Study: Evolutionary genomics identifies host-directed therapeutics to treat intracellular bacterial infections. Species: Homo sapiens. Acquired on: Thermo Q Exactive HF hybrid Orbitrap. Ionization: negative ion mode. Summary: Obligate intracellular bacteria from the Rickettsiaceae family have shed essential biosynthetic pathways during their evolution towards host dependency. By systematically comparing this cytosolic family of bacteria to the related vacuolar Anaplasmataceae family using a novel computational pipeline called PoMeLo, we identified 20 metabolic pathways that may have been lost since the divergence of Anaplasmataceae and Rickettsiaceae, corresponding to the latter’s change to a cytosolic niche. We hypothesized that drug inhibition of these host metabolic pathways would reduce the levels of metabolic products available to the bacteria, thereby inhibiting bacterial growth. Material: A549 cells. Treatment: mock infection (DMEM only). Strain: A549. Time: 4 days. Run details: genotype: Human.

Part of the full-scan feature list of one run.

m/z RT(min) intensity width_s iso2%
270.9848 6.42 1.1e5 17 -
314.2086 6.43 1.1e5 3 -
635.3211 6.44 2.3e5 4 -
191.0197 6.44 1.9e5 6 -
645.3047 6.44 1.4e5 4 -
264.0837 6.44 9.2e5 5 -
197.0567 6.44 8.7e5 5 -
267.0212 6.44 4.5e5 5 -
285.0004 6.44 3.1e5 11 -
187.9418 6.44 2.8e5 38 -
315.0810 6.44 2.6e5 5 -
289.0864 6.44 2.3e5 11 -
153.0669 6.44 2.1e5 5 -
123.0563 6.44 2.1e5 5 -
433.1397 6.44 2.0e5 4 -
69.0349 6.44 1.9e5 3 -
317.0066 6.44 1.8e5 14 -
259.1297 6.44 1.5e5 2 -
302.9911 6.44 1.3e5 18 -
69.0361 6.44 1.1e5 3 -
643.2903 6.44 1.1e5 3 -
131.0751 6.44 1.0e5 2 -
510.3200 6.45 2.4e5 3 -
100.0039 6.45 1.0e5 7 -
269.0179 6.46 1.5e5 6 -
329.0212 6.46 1.0e5 7 -
299.0319 6.47 3.0e5 7 -
607.2894 6.47 2.6e5 3 -
330.9695 6.47 1.9e5 8 -
289.0031 6.47 1.2e5 7 -
595.2894 6.49 7.4e5 3 -
197.8079 6.49 1.4e5 3 -
164.8360 6.50 1.2e6 3 -
496.2685 6.50 1.1e6 2 4
255.8222 6.50 5.8e5 3 -
257.8192 6.50 5.3e5 3 -
187.8609 6.50 4.9e5 3 -
189.8580 6.50 3.5e5 3 -
158.8466 6.50 2.5e5 3 -
259.8161 6.50 2.0e5 3 -
625.3363 6.50 1.5e5 3 -
166.8331 6.50 1.3e5 3 -
195.8108 6.50 1.1e5 2 -
232.9312 6.50 2.0e5 41 -
593.2738 6.51 5.4e5 3 -
482.2890 6.51 1.0e5 2 -
265.1325 6.52 4.3e5 3 -
267.1295 6.52 1.4e5 3 -
330.1671 6.52 1.4e5 2 -
302.1511 6.52 1.4e5 2 -
292.1515 6.52 1.3e5 3 -
667.3087 6.52 1.5e5 3 -
166.0178 6.52 1.1e5 3 -
66.5921 6.53 3.7e5 3 -
66.5933 6.53 2.5e5 3 -
149.8302 6.53 1.4e5 3 -
599.0540 6.53 1.3e5 3 -
149.8341 6.53 1.1e5 3 -
299.0164 6.53 1.1e5 15 -
66.7036 6.53 1.0e5 3 -
165.0225 6.53 1.9e5 12 -
144.0301 6.55 1.1e5 6 -
569.2736 6.56 5.4e5 3 -
261.1278 6.56 4.3e5 2 10
585.3054 6.56 1.2e5 2 -
61.9882 6.56 1.0e6 3 -
180.8996 6.56 1.5e5 4 -
91.0192 6.57 2.4e5 2 -
299.1168 6.57 1.9e5 3 33
190.0179 6.58 1.6e5 17 -
126.8809 6.59 1.1e5 4 -
132.8678 6.60 8.3e5 14 -
134.8651 6.60 5.9e5 14 -
170.8708 6.60 2.1e5 4 -
172.8678 6.60 1.4e5 4 -
215.8684 6.60 3.0e5 2 -
217.8654 6.60 1.9e5 2 -
173.0041 6.60 1.7e5 8 -
265.1325 6.61 1.2e6 3 33
193.8155 6.61 8.7e5 4 -
297.8691 6.61 8.1e5 2 -
299.8661 6.61 7.3e5 2 -
209.8337 6.61 6.5e5 2 -
327.1350 6.61 6.1e5 4 -
166.8329 6.61 5.8e5 6 -
256.8220 6.61 4.8e5 3 -
253.8268 6.61 4.7e5 3 -
363.1118 6.61 4.7e5 2 27
258.8188 6.61 4.6e5 3 -
293.1508 6.61 4.3e5 5 -
219.8453 6.61 3.4e5 4 -
261.8924 6.61 3.4e5 2 -
179.8404 6.61 3.1e5 2 -
267.0809 6.61 3.0e5 4 -
196.8113 6.61 2.9e5 5 -
569.2734 6.61 2.7e5 2 -
301.8630 6.61 2.5e5 2 -
221.9029 6.61 2.5e5 3 -
261.8131 6.61 2.5e5 3 -
125.8729 6.61 2.2e5 2 -
263.8894 6.61 2.2e5 2 -
181.8375 6.61 2.2e5 2 -
221.8423 6.61 1.8e5 4 -
264.1489 6.61 1.6e5 2 -
150.8867 6.61 1.4e5 2 -
154.9281 6.61 1.3e5 3 -
203.8442 6.61 1.2e5 2 -
164.7971 6.61 1.1e5 4 -
161.8499 6.61 1.0e5 2 -
161.8423 6.62 7.1e5 4 82
311.1184 6.62 3.5e5 2 -
198.8082 6.62 3.5e5 5 -
329.1274 6.62 2.8e5 2 -
249.0550 6.62 2.0e5 3 -
191.0196 6.62 1.6e5 4 -
303.0579 6.62 1.4e5 2 -
400.1645 6.62 1.4e5 3 -
152.8835 6.62 1.3e5 2 -
108.9018 6.62 1.3e5 2 -
223.8998 6.62 1.1e5 2 -
134.9433 6.63 6.1e5 2 -
174.8395 6.63 4.8e5 4 -
78.9590 6.63 3.7e5 3 -
159.8451 6.63 2.1e5 2 -
297.1043 6.63 2.0e5 2 -
176.8366 6.63 1.6e5 4 -
203.7990 6.63 1.5e5 3 -
184.9855 6.63 1.5e5 2 -
260.8159 6.63 1.3e5 3 -
232.0825 6.63 1.1e5 3 -
172.8423 6.63 5.6e5 3 -
174.9468 6.63 5.3e5 3 -
261.1277 6.63 4.2e5 2 -
219.0445 6.63 3.6e5 2 -
285.0317 6.63 1.9e5 3 -
255.0210 6.63 1.7e5 2 -
315.8333 6.63 1.2e5 3 -
247.0395 6.63 1.1e5 10 -
208.9345 6.64 6.4e5 3 -
210.9314 6.64 2.6e5 2 -
160.8029 6.65 2.4e5 5 -
162.7996 6.65 2.2e5 7 -
838.0072 6.65 1.0e5 3 -
70.9461 6.67 4.1e5 5 -
213.8797 6.69 1.8e5 8 -
132.9233 6.70 5.4e5 2 -
249.0551 6.71 1.0e6 2 3
285.0317 6.71 6.6e5 2 35
157.8626 6.72 5.6e5 8 -
154.8687 6.72 5.5e5 8 -
194.9057 6.72 2.2e5 9 -
163.8972 6.72 1.3e5 8 -
72.9431 6.73 7.1e5 4 -
250.9763 6.73 1.0e5 7 -
144.9233 6.74 1.0e6 10 -
70.9461 6.74 9.9e5 6 -
89.9696 6.74 3.6e5 18 -
156.8656 6.74 3.5e5 8 -
151.8740 6.74 2.5e5 7 -
356.9829 6.74 1.7e5 6 -
355.9846 6.74 1.7e5 6 -
74.9402 6.74 1.5e5 8 -
101.9337 6.74 1.4e5 8 -
409.9860 6.74 1.3e5 6 -
113.9261 6.74 1.1e5 8 -
145.9235 6.74 1.1e5 10 -
116.9284 6.74 1.1e6 12 -
140.9758 6.74 6.8e5 18 -
132.9001 6.74 4.5e5 11 -
125.9462 6.74 1.7e5 8 -
328.4844 6.74 1.4e5 3 -
462.9892 6.74 1.4e5 6 55
330.4813 6.74 1.3e5 5 -
106.9227 6.74 1.0e5 9 -
135.8947 6.75 1.0e6 9 -
142.9728 6.75 6.3e5 18 -
195.9760 6.75 5.6e5 11 -
87.9726 6.75 5.0e5 18 -
193.9790 6.75 4.9e5 9 -
99.9258 6.75 3.5e5 12 -
197.9731 6.75 3.1e5 8 -
663.2923 6.75 3.0e5 3 -
116.9208 6.75 2.4e5 9 15
150.8894 6.75 2.2e5 7 -
301.9825 6.75 2.2e5 7 -
144.9698 6.75 2.2e5 11 -
123.9492 6.75 1.9e5 12 -
248.9793 6.75 1.9e5 7 -
329.4829 6.75 1.4e5 7 -
246.9822 6.75 1.3e5 4 -
117.9286 6.75 1.2e5 8 -
460.9924 6.75 1.0e5 4 -
100.9336 6.76 1.3e6 5 -
137.8917 6.76 3.4e5 9 -
303.9795 6.76 1.9e5 7 -
354.9857 6.76 1.7e5 5 -
357.9814 6.76 1.0e5 5 -
247.1121 6.77 2.2e5 3 -
283.0888 6.77 1.1e5 3 -
168.8362 6.78 1.3e6 3 -
108.9018 6.78 6.1e5 1 -
174.8289 6.78 4.3e5 3 -
133.9235 6.78 2.0e5 8 -
176.8260 6.78 1.6e5 3 -
81.9782 6.79 1.5e5 13 -
134.9227 6.79 1.5e5 9 -
70.9461 6.80 9.1e5 5 -
80.9770 6.80 2.5e5 3 -
80.9720 6.80 1.1e5 6 -
80.9611 6.81 2.8e5 4 -
72.9431 6.81 6.8e5 13 -
110.9211 6.85 1.2e6 3 -
110.8949 6.86 5.8e5 5 -
110.8943 6.86 4.7e5 3 -
239.8319 6.86 3.5e5 5 -
108.8956 6.86 2.7e5 2 -
110.8913 6.86 1.9e5 3 -
322.9119 6.86 1.8e5 6 -
290.8381 6.86 1.6e5 5 -
144.0665 6.86 1.3e5 12 -
130.9575 6.86 1.8e5 5 -
396.8446 6.86 1.3e5 5 -
338.6886 6.87 1.8e5 3 -
482.5591 6.87 1.8e5 4 -
406.6294 6.88 4.2e5 4 -
410.6240 6.88 2.5e5 3 -
404.6322 6.88 2.3e5 3 -
480.5621 6.88 2.0e5 4 -
484.5567 6.88 1.4e5 4 -
366.7677 6.88 1.4e5 4 -
264.7564 6.88 1.3e5 3 -
398.8417 6.88 1.2e5 4 -
419.7714 6.88 1.1e5 4 -
364.7705 6.88 1.1e5 4 -
292.8353 6.88 1.1e5 5 -
412.6213 6.88 1.0e5 2 -
330.6997 6.88 9.1e5 4 -
336.6915 6.88 6.6e5 4 -
262.7588 6.88 6.0e5 4 -
188.8262 6.88 5.9e5 4 -
237.8348 6.88 5.6e5 5 -
408.6267 6.88 3.8e5 4 -
148.8726 6.88 2.4e5 6 -
122.9258 6.88 1.6e5 5 -
311.7675 6.88 1.1e5 5 -
114.8940 6.89 7.7e5 5 -
144.8785 6.89 7.0e5 6 -
146.8756 6.89 6.7e5 7 -
235.8376 6.89 4.0e5 5 -
163.9022 6.89 2.3e5 6 -
218.9025 6.89 1.7e5 7 -
343.8412 6.89 1.7e5 5 -
241.8293 6.89 1.0e5 5 -
216.9054 6.90 3.3e5 8 -
214.9083 6.90 2.9e5 7 -
161.9052 6.90 2.6e5 6 -
377.9122 6.90 1.4e5 5 -
82.9863 6.90 1.2e5 5 -
345.8384 6.90 1.2e5 5 -
165.8992 6.90 1.0e5 5 -
269.9088 6.90 1.5e5 6 -
324.9090 6.90 1.2e5 7 -
61.9882 6.92 8.3e5 11 -
354.9859 6.93 1.0e5 3 -
248.9792 6.94 1.5e5 3 -
303.9795 6.95 1.5e5 5 -
301.9826 6.95 1.3e5 5 -
328.4841 6.95 1.1e5 2 -
356.9831 6.95 1.0e5 2 -
80.9726 6.95 1.0e5 2 -
82.9576 6.95 1.6e5 2 -
84.0091 6.96 1.5e5 9 -
278.0549 6.96 1.3e5 5 -
68.9957 6.97 7.6e5 7 -
288.7783 6.97 6.2e5 15 -
113.9888 6.97 2.2e5 6 -
82.9861 6.97 2.0e5 7 -
290.7754 6.97 2.0e5 9 -
113.0071 6.97 1.6e5 2 -
194.9057 6.97 1.1e5 2 -
213.8797 6.98 1.8e5 7 -
154.8687 6.99 1.3e6 2 -
166.8330 6.99 1.3e6 2 -
161.8423 6.99 9.5e5 5 -
156.8656 6.99 7.5e5 3 -
151.8739 6.99 5.2e5 2 -
105.0193 6.99 2.4e5 9 -
82.9583 6.99 2.1e5 6 -
137.0243 6.99 1.4e5 12 -
208.9346 6.99 1.3e5 2 -
164.8753 6.99 1.3e5 5 -
176.8365 6.99 1.2e6 3 -
132.9462 6.99 8.9e5 3 -
119.0540 6.99 5.5e5 7 -
163.8973 6.99 4.6e5 6 -
173.8426 6.99 4.1e5 3 -
175.8396 6.99 3.9e5 3 -
191.8163 6.99 3.2e5 3 -
134.9433 6.99 2.9e5 3 -
166.0638 6.99 2.1e5 2 -
178.8340 6.99 1.5e5 4 -
232.8537 6.99 1.1e5 6 -
164.7973 6.99 1.1e5 7 -
117.0192 7.00 1.3e6 15 -
258.7641 7.00 8.7e5 6 -
166.8361 7.00 8.3e5 3 -
116.0352 7.00 7.6e5 25 -
183.0822 7.00 4.2e5 12 -
168.8319 7.00 4.0e5 4 -
102.0196 7.00 3.9e5 14 -
88.0040 7.00 3.2e5 9 -
145.0505 7.00 2.3e5 9 -
170.8480 7.00 2.2e5 2 -
159.8452 7.00 1.8e5 4 -
130.9575 7.00 1.7e5 6 -
78.9590 7.00 1.6e5 2 -
211.8740 7.00 1.6e5 4 -
144.9916 7.00 1.5e5 8 -
177.8367 7.00 1.5e5 2 -
159.8603 7.00 1.3e5 4 -
129.0192 7.00 1.2e5 11 -
213.8717 7.00 1.1e5 8 -
113.0078 7.00 1.1e5 16 -
164.8974 7.00 1.0e5 4 -
256.7671 7.01 5.9e5 5 -
184.0073 7.01 3.4e5 11 -
482.5595 7.01 3.1e5 4 -
558.4886 7.01 2.0e5 2 -
556.4917 7.01 1.9e5 3 -
484.5563 7.01 1.8e5 5 -
119.9075 7.01 1.5e5 6 -
285.8142 7.01 1.5e5 6 -
332.6969 7.01 8.9e5 4 -
334.6941 7.01 7.0e5 5 -
330.6997 7.01 5.5e5 4 -
406.6293 7.01 4.9e5 4 -
260.7613 7.01 4.8e5 7 -
408.6267 7.01 4.6e5 3 -
262.7587 7.01 2.3e5 4 -
410.6239 7.01 2.0e5 4 -
404.6322 7.01 1.8e5 4 -
554.4937 7.01 1.5e5 2 -
142.0508 7.01 1.4e5 14 -
243.0623 7.02 6.6e5 3 -
197.7545 7.03 9.9e5 3 -
195.8591 7.03 9.6e5 3 -
195.7585 7.03 8.4e5 3 -
199.7508 7.03 5.0e5 3 -
336.6914 7.03 3.3e5 5 -
480.5622 7.03 1.9e5 4 -
184.8682 7.03 1.7e5 5 -
199.8189 7.03 1.4e5 3 -
64.4562 7.03 1.2e5 22 -
87.0088 7.03 1.0e6 24 -
199.8552 7.03 6.2e5 3 -
129.0556 7.03 2.4e5 19 -
182.8712 7.03 2.2e5 6 -
197.8248 7.03 2.1e5 9 -
130.0509 7.03 1.9e5 19 -
165.8943 7.03 1.9e5 5 -
223.9002 7.03 1.9e5 3 -
117.9286 7.03 1.6e5 7 -
173.9261 7.03 1.6e5 3 -
195.8279 7.03 1.6e5 9 -
317.8303 7.03 1.4e5 6 -
90.0277 7.03 1.2e5 14 -
63.9570 7.03 1.1e5 5 -
116.9284 7.04 1.3e6 12 -
220.8530 7.04 1.3e5 5 -
223.8395 7.05 1.1e5 3 -
90.9873 7.05 2.0e5 7 -
316.7228 7.05 1.6e5 7 -
221.8422 7.06 5.3e5 7 -
212.0750 7.06 3.1e5 22 -
298.8072 7.06 1.2e5 13 -
258.8188 7.07 1.1e6 7 -
256.8220 7.07 1.1e6 7 -
195.8625 7.07 9.7e5 3 -
197.8605 7.07 9.5e5 2 -
253.8268 7.07 8.8e5 7 -
261.8130 7.07 6.9e5 10 -
260.8159 7.07 3.9e5 5 -
132.0124 7.07 3.9e5 4 -
221.9028 7.07 2.7e5 17 -
178.0509 7.07 2.0e5 10 -
63.9560 7.07 1.7e5 7 -
64.4552 7.07 1.6e5 7 -
283.8170 7.08 1.5e5 6 -
318.7201 7.08 1.3e5 7 -
126.8807 7.08 1.0e5 7 -
133.0666 7.08 2.8e5 14 -
121.0293 7.08 1.3e5 9 -
205.8935 7.08 1.2e5 5 -
386.6352 7.08 1.1e5 4 -
128.0352 7.09 9.2e5 25 -
187.0378 7.09 7.1e5 3 -
161.8497 7.09 5.2e5 6 -
163.8468 7.09 4.5e5 5 -
189.0348 7.09 2.7e5 3 -
233.1546 7.09 2.3e5 33 -
